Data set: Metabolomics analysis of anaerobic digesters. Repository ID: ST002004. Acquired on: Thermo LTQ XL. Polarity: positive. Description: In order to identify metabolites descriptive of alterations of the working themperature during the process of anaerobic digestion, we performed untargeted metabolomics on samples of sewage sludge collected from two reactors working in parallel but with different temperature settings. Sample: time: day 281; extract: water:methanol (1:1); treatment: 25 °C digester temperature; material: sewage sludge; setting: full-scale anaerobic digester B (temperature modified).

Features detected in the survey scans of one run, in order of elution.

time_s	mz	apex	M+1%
899	304.161	1.2e4	-
900	146.093	2.3e4	-
900	420.970	1.1e4	-
901	200.018	4.4e4	-
901	202.019	2.6e4	-
901	260.957	1.3e4	-
901	180.967	1.1e4	-
901	200.945	9.3e3	-
902	123.091	3.3e5	-
902	98.975	5.6e4	-
903	158.983	2.8e4	-
903	435.251	2.6e4	-
903	325.073	1.8e4	-
904	143.994	1.8e4	-
904	259.060	1.7e4	-
904	204.141	1.3e4	-
904	218.974	1.2e4	-
904	256.939	1.1e4	-
905	241.049	7.5e4	-
905	316.002	7.4e4	-
905	358.012	3.4e4	-
905	158.985	2.8e4	-
905	164.080	2.0e4	-
905	436.945	1.9e4	-
905	164.140	1.7e4	-
905	83.060	1.6e4	-
905	200.063	1.3e4	-
905	199.982	1.3e4	-
905	330.897	1.2e4	-
905	158.012	3.9e5	-
905	183.047	3.1e4	-
905	77.071	2.1e4	-
905	102.034	1.7e4	-
906	123.091	3.2e5	-
906	198.950	2.8e4	-
906	256.952	2.8e4	-
906	90.526	1.9e4	-
906	200.033	1.3e4	-
906	222.026	1.2e4	-
906	197.960	1.2e4	-
906	193.143	1.1e4	-
907	165.109	2.7e5	7
907	223.010	1.8e4	-
907	496.956	1.7e4	-
907	339.971	1.2e4	-
908	117.113	1.9e4	-
908	164.140	1.5e4	-
908	391.224	1.2e4	-
908	356.940	1.1e4	-
908	217.105	9.6e3	-
909	320.978	2.2e4	-
909	200.008	1.5e4	-
909	200.035	1.3e4	-
909	411.321	1.3e4	-
909	452.918	1.1e4	-
910	107.031	1.8e4	-
911	200.019	4.8e4	-
911	98.975	4.7e4	-
911	551.354	1.3e4	-
911	219.013	1.0e4	-
912	200.028	4.1e4	-
912	59.059	3.1e4	-
912	98.000	1.2e4	-
913	158.012	3.5e5	-
913	208.557	1.1e4	-
914	77.071	2.4e4	-
914	218.974	1.5e4	-
914	286.107	1.1e4	-
915	123.091	4.1e5	-
915	98.975	7.4e4	-
916	192.141	5.7e4	-
916	294.929	4.5e4	-
916	159.999	2.5e4	-
916	104.107	2.4e4	-
916	307.488	1.6e4	-
916	151.096	1.5e4	-
916	142.034	1.2e4	-
916	268.103	9.6e3	-
917	200.019	4.6e4	-
917	170.128	2.4e4	-
917	286.119	2.2e4	-
917	114.091	1.7e4	-
917	391.284	1.6e4	-
917	146.980	1.3e4	-
917	200.945	1.2e4	-
918	237.979	3.1e4	-
918	268.099	2.1e4	-
918	118.086	1.9e4	-
918	157.998	1.6e4	-
918	512.930	1.4e4	-
918	192.052	1.0e4	-
918	60.045	9.9e3	-
918	107.031	9.5e3	-
919	218.150	2.9e4	-
919	200.042	2.1e4	-
919	90.526	1.8e4	-
919	420.970	1.1e4	-
920	124.095	1.5e4	-
920	455.347	1.2e4	-
920	61.047	1.1e4	-
921	130.159	6.6e4	-
921	180.978	2.5e5	-
921	101.071	4.0e4	-
921	325.072	1.4e4	-
921	330.896	1.0e4	-
921	222.026	9.7e3	-
921	122.964	9.1e3	-
922	158.985	2.7e4	-
922	200.031	2.4e4	-
922	77.071	2.2e4	-
922	146.099	1.5e4	-
922	256.954	1.4e4	-
922	370.295	1.2e4	-
923	158.012	3.5e5	-
923	165.109	2.2e5	-
923	98.975	5.4e4	-
923	330.336	8.9e3	-
924	221.022	1.0e4	-
924	355.945	9.7e3	-
924	452.917	9.0e3	-
925	171.149	5.5e4	-
925	60.063	2.7e4	-
925	213.934	1.8e4	-
925	257.976	9.1e3	-
926	98.975	4.9e4	-
926	146.093	2.4e4	-
926	177.007	1.7e4	-
926	480.280	9.1e3	-
927	168.123	1.1e4	-
927	72.879	8.9e3	-
928	200.028	3.6e4	-
928	164.120	1.1e4	-
928	165.013	1.1e4	-
929	200.019	4.1e4	-
929	105.042	2.4e4	-
929	98.000	1.1e4	-
929	199.001	9.6e3	-
929	339.971	9.3e3	-
929	165.116	9.2e3	-
931	257.967	1.4e4	-
931	139.987	1.1e4	-
931	261.131	1.1e4	-
931	180.987	9.5e3	-
932	158.012	2.8e5	-
932	355.944	1.2e4	-
932	98.965	9.7e3	-
932	201.072	9.5e3	-
933	523.302	4.4e4	-
933	200.014	2.0e4	-
933	259.060	1.2e4	-
934	287.117	8.2e4	12
934	98.975	3.5e4	-
934	158.987	2.2e4	-
934	218.943	1.2e4	-
934	158.001	1.1e4	-
935	81.988	5.5e4	-
935	159.015	1.6e4	-
935	242.087	1.2e4	-
935	155.154	1.1e4	-
935	309.098	9.4e3	-
936	420.971	1.1e4	-
936	102.033	1.0e4	-
936	185.021	1.0e4	-
936	199.941	9.8e3	-
936	165.109	1.8e5	-
936	112.895	2.2e4	-
936	90.525	1.0e4	-
937	88.075	9.0e4	-
937	118.086	2.7e4	-
937	193.143	1.1e4	-
938	325.073	1.6e4	-
938	256.946	1.3e4	-
938	157.998	9.6e3	-
938	256.954	9.3e3	-
939	200.014	1.4e4	-
939	217.105	1.0e4	-
939	165.013	9.1e3	-
940	81.520	1.5e4	-
940	146.980	1.2e4	-
940	200.035	1.1e4	-
941	104.992	4.3e4	-
941	330.897	1.2e4	-
941	204.134	1.0e4	-
942	200.031	1.1e4	-
944	98.975	3.0e4	-
944	256.939	1.7e4	-
944	60.045	1.6e4	-
944	114.092	1.2e4	-
944	164.140	1.2e4	-
944	114.893	1.1e4	-
944	287.117	6.8e4	-
944	104.107	2.1e4	-
944	572.942	1.4e4	-
944	59.054	9.6e3	-
945	112.895	1.7e4	-
945	158.984	1.7e4	-
946	261.047	9.8e3	-
947	197.960	1.2e4	-
947	81.520	1.2e4	-
948	268.097	2.4e4	-
